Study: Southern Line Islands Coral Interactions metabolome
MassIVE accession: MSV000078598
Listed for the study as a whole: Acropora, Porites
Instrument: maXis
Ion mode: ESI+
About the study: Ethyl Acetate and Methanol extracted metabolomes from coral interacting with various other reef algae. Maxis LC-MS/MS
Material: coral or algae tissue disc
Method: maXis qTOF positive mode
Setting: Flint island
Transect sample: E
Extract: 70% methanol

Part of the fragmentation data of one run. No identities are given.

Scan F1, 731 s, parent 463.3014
123.0441/12%,143.1084/13%,235.1304/19%,237.1077/12%,289.2163/12%,363.2826/13%,365.1667/13%,366.2057/12%,384.3179/13%,387.2890/12%,405.2237/12%,443.3531/13%,460.3086/13%,461.2079/12%,461.2889/16%,461.3218/18%,461.7798/12%,463.3037/100%

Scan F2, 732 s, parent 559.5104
101.0637/40%,104.0264/41%,148.9371/39%,158.9618/47%,181.0769/67%,216.9244/48%,277.1343/47%,347.2995/37%,403.1483/38%,471.3808/41%,476.9586/44%,541.4290/38%,556.4817/40%,557.2707/64%,557.4406/88%,557.4809/100%,557.5280/39%,559.5063/92%

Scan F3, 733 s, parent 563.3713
158.9650/22%,215.1218/9%,221.1533/8%,226.9519/63%,235.1357/9%,282.3162/19%,284.2964/23%,289.2228/9%,347.2310/8%,452.4881/9%,495.2507/11%,548.6017/9%,560.5180/12%,561.3570/33%,561.4092/17%,561.4242/13%,561.4406/11%,563.3777/100%

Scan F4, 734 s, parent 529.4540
153.1549/33%,226.9513/43%,235.1336/42%,242.0266/30%,249.1566/30%,259.1362/63%,271.1155/30%,277.1790/31%,294.1414/30%,327.1071/39%,371.1735/35%,390.2752/32%,472.3509/44%,526.4488/33%,527.3767/45%,527.4147/43%,527.4451/43%,529.4601/100%

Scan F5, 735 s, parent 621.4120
141.1630/26%,216.9212/39%,218.9134/24%,226.9500/72%,261.1263/24%,329.2500/24%,364.0579/25%,384.3424/27%,391.2169/24%,395.2505/25%,431.3743/28%,458.4083/24%,512.8398/27%,520.5837/24%,619.3903/100%,619.4832/46%,619.5039/29%,619.5198/31%

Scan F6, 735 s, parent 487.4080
139.1132/14%,151.0714/13%,156.0708/16%,158.9662/12%,227.1161/12%,259.2578/13%,275.1657/12%,347.2434/13%,376.2035/13%,401.3123/13%,419.3067/13%,425.2138/13%,432.3602/13%,433.1800/14%,471.3669/19%,482.5826/13%,485.4005/25%,487.4084/100%

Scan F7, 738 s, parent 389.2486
107.0856/9%,116.9954/10%,123.0413/9%,133.0894/10%,172.1378/9%,203.1031/9%,207.1251/9%,217.1399/13%,233.1172/20%,250.1840/9%,261.1275/10%,264.8879/9%,288.1497/11%,319.1313/10%,331.2024/9%,369.1769/10%,387.2423/13%,389.2503/100%

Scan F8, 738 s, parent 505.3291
149.1390/11%,251.1199/10%,263.2029/8%,289.2556/8%,301.1761/8%,371.1676/10%,417.3322/8%,437.2833/9%,440.3310/9%,455.2738/8%,497.4836/8%,502.3146/8%,502.3949/9%,502.4636/10%,503.2915/24%,503.3424/19%,503.4058/36%,505.3343/100%

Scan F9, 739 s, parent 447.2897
109.9712/7%,115.0759/9%,122.1041/7%,144.1014/7%,234.1838/7%,279.1447/7%,331.1774/11%,347.2499/7%,359.2886/8%,389.2651/8%,399.2390/11%,403.4705/8%,414.4381/8%,445.2311/10%,445.2796/18%,445.3168/11%,445.3591/14%,447.2890/100%

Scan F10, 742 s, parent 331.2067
108.0852/17%,150.0914/18%,165.1370/18%,174.9939/16%,185.0851/19%,195.0669/20%,222.0069/16%,223.1650/18%,235.0273/21%,245.1140/14%,263.1263/13%,271.1481/13%,272.1519/15%,275.1678/15%,289.1482/16%,314.1634/13%,329.2006/19%,331.2063/100%

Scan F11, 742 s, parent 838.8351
206.0845/11%,226.9523/54%,241.0675/12%,294.9350/22%,351.9308/15%,362.9276/61%,430.9125/100%,431.1295/13%,498.1515/15%,498.8996/46%,498.9781/12%,501.4397/12%,529.4760/12%,566.8839/16%,634.8757/20%,787.8823/12%,834.6061/13%,835.6932/12%

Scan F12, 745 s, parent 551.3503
226.2545/21%,229.2401/24%,254.2798/52%,256.2642/38%,261.0303/24%,268.2952/35%,282.3139/100%,417.2621/21%,443.3544/20%,465.5193/40%,481.2644/25%,483.2831/39%,492.5472/70%,493.5449/32%,548.3211/21%,549.3500/49%,549.3875/54%,551.3498/73%

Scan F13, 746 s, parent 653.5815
152.0482/18%,198.1223/24%,220.0241/18%,226.9471/50%,243.9465/18%,248.9802/18%,315.2398/19%,321.1417/18%,321.2045/19%,377.2714/18%,409.3315/18%,451.2575/33%,517.4309/24%,611.3544/20%,630.7476/18%,651.4390/22%,651.5292/18%,653.5828/100%

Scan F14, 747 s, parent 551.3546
175.1095/29%,254.2846/64%,268.2967/32%,282.3150/64%,307.1985/28%,379.2068/30%,464.5167/34%,465.5295/37%,481.2712/53%,482.2627/39%,484.2964/39%,492.5428/48%,493.5474/29%,509.5383/37%,548.3329/40%,548.3611/32%,549.3563/47%,551.3530/100%

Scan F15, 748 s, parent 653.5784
177.0117/24%,226.9531/66%,243.9353/42%,316.1536/25%,325.2028/25%,332.2177/23%,336.3369/23%,382.2027/24%,451.2542/44%,452.2481/25%,459.3799/25%,514.5533/23%,515.3759/25%,582.2922/23%,651.2297/27%,651.4228/35%,651.5902/23%,653.5822/100%

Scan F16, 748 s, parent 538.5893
179.0699/15%,219.1403/15%,222.1232/14%,231.0932/14%,254.2839/29%,256.2665/38%,257.2648/22%,268.3123/14%,282.3214/28%,285.3272/15%,472.2364/15%,492.5487/52%,497.2826/15%,517.4038/14%,535.3864/17%,536.3588/17%,536.5728/32%,538.5918/100%

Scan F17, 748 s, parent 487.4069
135.1185/23%,161.1337/22%,175.0794/25%,187.1356/25%,215.1282/22%,216.9261/33%,217.1208/22%,221.1217/23%,277.1399/30%,313.1992/25%,319.1475/22%,350.0861/23%,363.1845/28%,403.3234/22%,406.7493/25%,429.3618/28%,485.3960/53%,487.4084/100%

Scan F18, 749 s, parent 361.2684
111.0421/28%,122.9807/25%,123.0779/24%,158.9677/100%,179.0653/25%,179.1425/27%,193.0799/25%,193.1327/27%,217.0454/25%,226.9550/26%,237.1482/28%,242.8865/24%,291.1301/27%,291.1640/28%,293.9931/34%,303.1547/25%,314.2114/28%,359.1981/28%

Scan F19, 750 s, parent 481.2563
165.0614/33%,167.1494/39%,193.0802/55%,216.9323/35%,222.1270/39%,226.9528/35%,238.9662/38%,278.1857/33%,295.1648/35%,307.1914/43%,335.2186/35%,352.0378/35%,419.1786/32%,450.4669/33%,474.2255/37%,478.3197/45%,479.2541/100%,479.3011/83%

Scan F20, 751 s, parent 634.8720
117.0907/5%,124.1217/5%,158.9640/16%,215.1279/5%,219.0604/5%,226.9527/100%,236.1427/4%,249.0752/4%,294.9359/6%,295.9503/5%,362.9266/12%,405.2558/4%,430.9093/6%,618.9882/5%,631.3663/5%,631.5137/7%,631.5797/5%,632.5424/7%

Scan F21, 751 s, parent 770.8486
226.9522/67%,230.2435/23%,259.1258/19%,313.1699/18%,362.9261/92%,363.9316/20%,430.9149/100%,431.0068/20%,431.9237/30%,498.9048/95%,499.9146/23%,566.8883/52%,634.8693/24%,648.8224/20%,767.5327/20%,767.6654/18%,767.7285/22%,768.6639/20%

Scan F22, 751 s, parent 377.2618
90.9865/38%,149.1300/40%,158.9655/41%,165.0017/40%,170.9188/36%,181.0849/39%,220.9794/38%,224.0939/42%,237.1041/59%,245.1487/41%,263.1606/36%,265.1841/43%,291.1965/39%,309.0345/42%,345.2205/39%,359.1746/38%,375.2438/100%,375.2955/38%

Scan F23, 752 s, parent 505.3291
126.0621/7%,191.0977/7%,253.1109/9%,256.2613/8%,277.1496/8%,291.2359/7%,319.1562/9%,335.2343/7%,371.1529/10%,426.3605/7%,445.1975/9%,447.2930/7%,457.2747/10%,503.2921/10%,503.3692/20%,503.4027/17%,503.5394/8%,505.3342/100%

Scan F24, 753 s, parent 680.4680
170.9700/48%,186.1230/49%,218.1001/51%,223.1732/44%,226.9529/53%,235.1791/44%,283.1444/43%,338.1917/43%,433.2928/49%,452.8904/45%,570.8618/44%,607.3908/60%,613.4171/44%,663.4581/59%,665.4942/46%,677.4943/68%,677.5358/68%,680.4644/100%

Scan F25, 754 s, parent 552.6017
137.0072/19%,143.1169/18%,171.1102/17%,177.0473/19%,215.1352/17%,226.9501/30%,235.1345/18%,254.2837/37%,265.1239/18%,277.1111/18%,282.3100/100%,283.3168/26%,284.2870/32%,483.2808/23%,492.5496/63%,493.5453/23%,550.3826/23%,550.6207/27%

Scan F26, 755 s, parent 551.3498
168.1292/21%,177.1665/20%,221.1287/21%,226.9635/22%,228.2364/21%,254.2814/42%,277.1880/26%,282.3115/27%,351.1792/22%,484.2714/42%,491.2957/22%,492.5541/46%,493.5482/26%,508.5409/24%,548.4371/28%,549.2736/35%,549.3606/27%,551.3424/100%

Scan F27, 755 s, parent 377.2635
149.1338/23%,177.0499/18%,193.1220/20%,195.0936/18%,209.0799/19%,249.1802/24%,250.1079/22%,252.0158/19%,259.1239/18%,263.1566/19%,289.2177/20%,293.9724/19%,317.2028/42%,319.1802/20%,335.1925/19%,350.1948/18%,375.1852/30%,375.2415/100%

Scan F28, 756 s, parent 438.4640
96.9232/37%,99.0826/36%,109.0984/37%,137.0571/40%,138.0902/37%,139.1165/39%,151.1507/39%,175.1535/41%,185.1138/36%,186.1840/79%,189.1104/38%,200.1972/48%,223.0864/36%,237.1027/37%,321.2072/39%,339.1835/38%,379.2944/48%,438.4600/100%

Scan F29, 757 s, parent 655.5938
163.0849/19%,182.0894/22%,226.9523/33%,237.1165/24%,249.1194/19%,263.1366/20%,301.9244/25%,359.2276/20%,373.8671/20%,445.2252/19%,451.2620/22%,509.5673/23%,541.5258/25%,543.3986/20%,609.5374/22%,620.3958/20%,653.5814/55%,655.6024/100%

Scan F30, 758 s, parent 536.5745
130.1585/34%,158.9653/66%,254.2887/51%,256.2640/100%,265.1816/34%,268.3022/35%,282.3175/44%,283.3175/46%,284.2982/49%,450.1871/37%,497.2668/35%,521.6031/35%,533.3505/61%,533.4160/48%,533.5338/51%,534.5598/41%,534.5976/46%,536.5774/51%

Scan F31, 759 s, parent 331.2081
95.0852/16%,118.0752/18%,119.0157/18%,122.0969/22%,160.1149/15%,175.0289/12%,202.1075/12%,218.1106/15%,229.0979/12%,250.7467/13%,263.1598/11%,265.1395/10%,288.0912/10%,290.9664/12%,302.2260/13%,313.1931/16%,329.1896/15%,331.2113/100%

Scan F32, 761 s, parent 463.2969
132.9959/36%,161.1335/33%,165.0925/38%,180.1099/37%,252.1346/36%,259.1418/45%,275.2046/42%,331.2027/34%,349.2705/38%,374.2594/37%,376.2566/34%,444.3732/36%,460.3097/53%,461.2022/35%,461.2602/100%,461.2941/78%,461.3468/60%,461.3754/65%

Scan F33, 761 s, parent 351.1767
121.0630/36%,123.0795/38%,154.0999/35%,156.1699/44%,173.0670/45%,191.1619/37%,193.1029/33%,195.1367/40%,203.1382/36%,226.9514/35%,236.1305/37%,237.1133/35%,261.1803/34%,289.1792/43%,291.1422/39%,294.1862/35%,303.2051/38%,349.1884/100%

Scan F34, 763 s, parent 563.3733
90.9784/9%,121.1040/10%,151.1559/11%,158.9623/32%,226.9512/100%,282.3185/19%,284.2945/26%,289.0593/11%,296.2948/9%,321.1719/9%,348.9342/9%,351.1685/9%,505.3499/13%,510.5675/13%,529.3278/9%,561.3553/23%,561.8624/10%,563.3775/77%

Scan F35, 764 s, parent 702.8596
158.9637/16%,226.9515/100%,242.9278/9%,263.2032/7%,294.9380/25%,362.9266/49%,363.9399/14%,365.1933/9%,395.1373/7%,430.9125/27%,447.3748/9%,662.8674/8%,699.3650/7%,699.6189/17%,699.9757/11%,700.3715/11%,700.5942/9%,700.6383/14%

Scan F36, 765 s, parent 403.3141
108.0479/36%,109.1119/32%,123.0434/41%,134.0260/37%,196.9841/33%,207.0628/34%,241.1107/45%,250.1219/31%,277.0959/34%,283.2591/46%,331.2070/43%,345.2515/34%,348.2552/54%,385.1996/57%,401.1920/52%,401.2285/91%,401.2542/52%,401.3054/100%

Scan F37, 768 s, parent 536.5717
139.0348/38%,158.9806/39%,186.8760/39%,193.0867/48%,228.2626/39%,235.1336/56%,254.2880/100%,255.2784/40%,256.2639/68%,268.2645/40%,284.2922/82%,285.2910/50%,295.1553/70%,495.2530/77%,497.2711/54%,534.3560/76%,534.8374/43%,536.5710/57%

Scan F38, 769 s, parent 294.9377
142.1191/30%,145.1028/21%,152.0677/23%,153.0584/31%,158.9636/100%,166.1356/24%,179.1118/26%,182.9624/19%,184.0598/22%,189.1274/25%,197.7917/21%,217.0409/22%,226.1147/28%,226.9540/37%,227.0824/28%,233.1145/19%,280.1518/23%,293.1350/56%

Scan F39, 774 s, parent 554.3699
111.1170/32%,189.1090/34%,226.9514/63%,253.0772/35%,254.2869/49%,282.3170/39%,295.0367/38%,352.9028/38%,483.2705/34%,492.5486/51%,493.5597/33%,494.5560/31%,508.5489/64%,509.5439/59%,551.3586/50%,552.3601/34%,552.6087/100%,554.3772/71%

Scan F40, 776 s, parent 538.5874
117.0990/27%,255.2894/24%,256.2610/94%,256.2973/29%,274.0493/27%,279.1236/28%,282.3143/22%,283.3167/43%,284.2968/100%,285.2969/26%,492.5467/27%,496.2715/36%,534.8179/26%,535.2891/25%,535.4510/25%,536.6151/71%,536.6720/23%,538.5928/88%

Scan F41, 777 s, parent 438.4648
103.0122/15%,164.9935/17%,186.1839/69%,195.0610/15%,208.1005/15%,209.0893/15%,214.2130/17%,242.2487/22%,245.0886/15%,251.1865/19%,254.2778/19%,263.1678/19%,301.1364/15%,304.1891/20%,349.1651/15%,435.3590/16%,436.2498/19%,438.4651/100%

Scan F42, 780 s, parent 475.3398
125.1052/26%,161.1391/26%,172.1158/50%,193.0864/23%,223.0967/27%,278.2234/29%,285.1245/25%,315.3461/25%,323.2377/24%,388.2367/27%,405.7198/24%,415.2143/29%,472.4908/100%,473.2816/57%,473.3100/27%,473.3433/48%,473.3942/100%,473.4886/54%

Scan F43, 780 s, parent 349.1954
122.0677/54%,123.0792/34%,127.0185/45%,163.0768/33%,193.0830/35%,195.0974/37%,219.1336/44%,235.1340/92%,236.1300/39%,242.1223/41%,247.1310/34%,261.1411/49%,291.1313/36%,291.1653/50%,331.1797/35%,347.1552/43%,347.2003/100%,347.2487/37%

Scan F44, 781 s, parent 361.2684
90.9757/49%,95.0836/53%,139.0902/49%,148.0804/57%,158.9679/84%,160.9703/51%,167.1033/45%,180.9888/42%,189.1266/45%,193.0935/46%,198.9965/44%,233.1229/42%,250.1774/48%,272.2394/56%,303.1308/44%,303.1897/77%,359.1466/49%,359.2286/100%

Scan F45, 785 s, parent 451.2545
176.9423/31%,178.9885/37%,193.1258/24%,215.1333/28%,218.1977/27%,221.1164/30%,222.1165/24%,261.0254/25%,320.1997/25%,333.2294/25%,347.3159/29%,363.2819/25%,380.1535/26%,381.3108/27%,383.2838/25%,449.2733/37%,449.3322/28%,451.2547/100%

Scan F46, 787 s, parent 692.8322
125.0213/13%,140.9569/12%,216.9257/39%,218.9173/32%,226.9506/100%,228.9494/12%,236.8864/16%,311.2837/13%,352.8951/27%,362.9285/23%,362.9639/12%,398.2822/13%,402.3081/12%,404.2706/12%,473.4430/15%,549.2502/12%,690.5096/13%,690.7820/25%

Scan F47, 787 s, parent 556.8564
158.9627/46%,163.0745/17%,216.9224/63%,218.9211/29%,226.9491/100%,227.9553/18%,230.9264/18%,275.1285/24%,294.9375/16%,298.9212/16%,352.9011/53%,354.9044/17%,395.2928/16%,405.9330/16%,438.2306/19%,553.3934/18%,554.3688/32%,554.8777/27%

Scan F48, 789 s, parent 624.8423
158.9687/42%,216.9222/39%,218.9288/22%,226.9527/100%,233.2379/21%,271.0481/23%,294.9428/19%,352.8952/46%,354.8973/24%,362.9282/41%,420.8902/62%,422.8916/26%,430.9185/23%,490.8824/20%,510.3466/26%,621.4294/45%,622.4161/31%,622.4620/21%

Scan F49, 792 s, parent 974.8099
158.9663/20%,175.0978/20%,226.9535/83%,362.9263/55%,373.1186/24%,430.9140/94%,431.9276/27%,463.2460/31%,489.2922/22%,498.9090/80%,499.9260/24%,522.6014/33%,566.8923/100%,567.8956/20%,616.3005/20%,630.9078/21%,634.8855/62%,702.8709/47%

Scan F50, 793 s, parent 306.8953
113.0598/40%,165.0886/36%,183.0735/40%,186.0016/48%,188.1413/45%,200.8666/50%,210.1400/40%,212.2330/50%,217.0940/50%,223.1266/39%,233.9913/35%,236.1365/34%,247.2065/46%,248.9149/38%,254.1485/47%,280.1761/50%,305.1647/100%,305.1993/65%

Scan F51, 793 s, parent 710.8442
109.1037/43%,158.9680/29%,223.0968/27%,226.9545/100%,233.1821/31%,288.9254/56%,304.8998/32%,305.0624/27%,352.8990/29%,375.0991/35%,413.1266/27%,440.8711/33%,479.9875/28%,573.7068/40%,575.2238/34%,640.7410/28%,677.3885/28%,708.5016/32%

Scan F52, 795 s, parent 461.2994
109.1077/86%,162.9472/65%,171.1189/65%,180.8904/63%,181.1367/63%,214.9152/65%,220.9435/66%,232.9266/76%,234.0123/68%,235.0944/63%,245.1295/73%,276.8243/81%,300.9112/79%,359.8381/74%,378.8741/100%,389.2545/65%,426.6619/74%,459.3699/69%

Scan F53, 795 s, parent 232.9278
96.9279/16%,103.0450/22%,108.9687/22%,112.9309/13%,118.0339/16%,120.0796/16%,127.8569/24%,128.9463/18%,130.9336/19%,140.9195/74%,145.0052/20%,147.9004/14%,158.9280/100%,176.9481/21%,178.9446/16%,187.0239/20%,197.8823/14%,204.9294/17%

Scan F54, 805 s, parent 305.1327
106.0114/47%,144.9538/53%,175.9138/48%,180.0560/39%,180.8821/83%,201.0777/48%,202.1148/48%,209.8846/84%,213.9088/78%,227.8831/100%,237.8755/82%,243.8657/38%,245.8951/87%,250.8839/53%,252.0012/40%,263.8982/53%,268.9204/55%,277.9013/60%

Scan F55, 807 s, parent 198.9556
88.9588/44%,110.9450/57%,116.9795/74%,117.0627/50%,120.9575/44%,121.9514/42%,122.9498/92%,138.9642/100%,139.9497/49%,140.9643/41%,144.9260/44%,156.9616/77%,156.9672/70%,156.9877/62%,158.9742/43%,172.9857/60%,174.9707/46%,176.9849/60%

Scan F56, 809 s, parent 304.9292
113.0574/43%,164.9271/42%,183.0703/42%,185.9116/47%,191.9299/38%,194.9138/39%,199.9279/44%,208.8713/40%,226.9567/41%,227.8872/54%,229.8866/44%,237.8763/100%,238.8904/34%,238.9150/39%,239.8789/37%,245.8950/44%,259.1154/38%,263.9062/70%

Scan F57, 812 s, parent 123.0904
106.0687/98%,107.0694/100%,107.1394/10%,107.8803/11%

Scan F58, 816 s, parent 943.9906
55.9413/12%,291.1860/100%,441.2938/55%,666.7128/53%,738.6643/49%,761.1959/78%,767.1270/49%,768.5554/12%,778.4639/55%,788.2346/84%,796.6949/61%,813.5695/57%,815.6941/37%,836.5453/49%,847.5709/71%,858.5577/39%

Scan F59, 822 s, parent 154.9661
95.9698/36%,106.9892/38%,112.0061/54%,115.9647/33%,116.9301/37%,116.9764/100%,124.9744/49%,127.9917/54%,134.9403/44%,142.0173/31%

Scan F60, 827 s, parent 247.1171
84.9627/35%,108.0786/45%,118.0722/39%,131.9416/48%,135.0509/51%,136.0772/83%,140.9469/42%,141.9956/49%,148.9641/39%,157.9426/35%,167.9181/45%,171.9969/44%,176.9364/100%,180.9461/40%,186.9385/48%,204.9340/48%,207.9739/47%,234.8680/41%

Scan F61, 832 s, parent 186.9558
98.9602/56%,101.9704/42%,103.9577/41%,114.9593/44%,116.9718/62%,117.9586/48%,117.9814/48%,118.9683/89%,125.9863/44%,126.9689/83%,130.0055/40%,134.9466/85%,139.9633/45%,140.9659/46%,142.9697/43%,145.0093/40%,154.9653/64%,174.9819/100%

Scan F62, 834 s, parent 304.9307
70.0644/59%,113.9628/66%,131.0926/100%,134.9374/80%,146.9211/66%,155.0347/79%,163.1121/71%,168.9460/71%,176.9261/64%,178.0318/66%,181.0802/71%,193.8924/80%,227.8900/70%,228.8826/73%,229.8802/73%,237.8762/79%,243.9215/82%,286.9115/64%

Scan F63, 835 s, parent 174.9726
92.9061/35%,106.9932/16%,108.0850/34%,116.9805/13%,118.9650/30%,120.9531/31%,122.9466/40%,131.9600/21%,133.0047/33%,134.9398/25%,138.9537/60%,152.9798/51%,156.9639/100%,168.9257/38%,168.9593/40%,174.9739/54%

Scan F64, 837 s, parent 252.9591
104.9628/48%,109.1056/42%,116.9354/37%,134.9376/35%,147.9096/43%,152.9504/42%,156.9814/42%,160.9109/35%,163.9064/36%,168.9232/40%,183.9157/67%,191.9437/51%,192.8714/38%,196.9337/38%,198.9314/75%,216.9398/79%,234.9534/100%,239.9345/38%

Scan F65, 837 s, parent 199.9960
101.9484/23%,113.9628/28%,120.9553/48%,122.9478/24%,123.9528/29%,135.9149/35%,138.9223/24%,138.9564/61%,140.9613/31%,150.9360/29%,156.9628/100%,157.9628/38%,158.9562/26%,158.9761/41%,168.9231/26%,174.9749/40%,176.9807/24%,179.0132/31%

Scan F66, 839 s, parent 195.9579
112.8733/6%,120.9552/14%,124.9919/12%,134.9444/6%,136.9377/10%,138.9570/20%,148.9570/11%,152.0260/19%,156.9634/100%,157.9628/24%,158.9650/17%,174.9807/36%
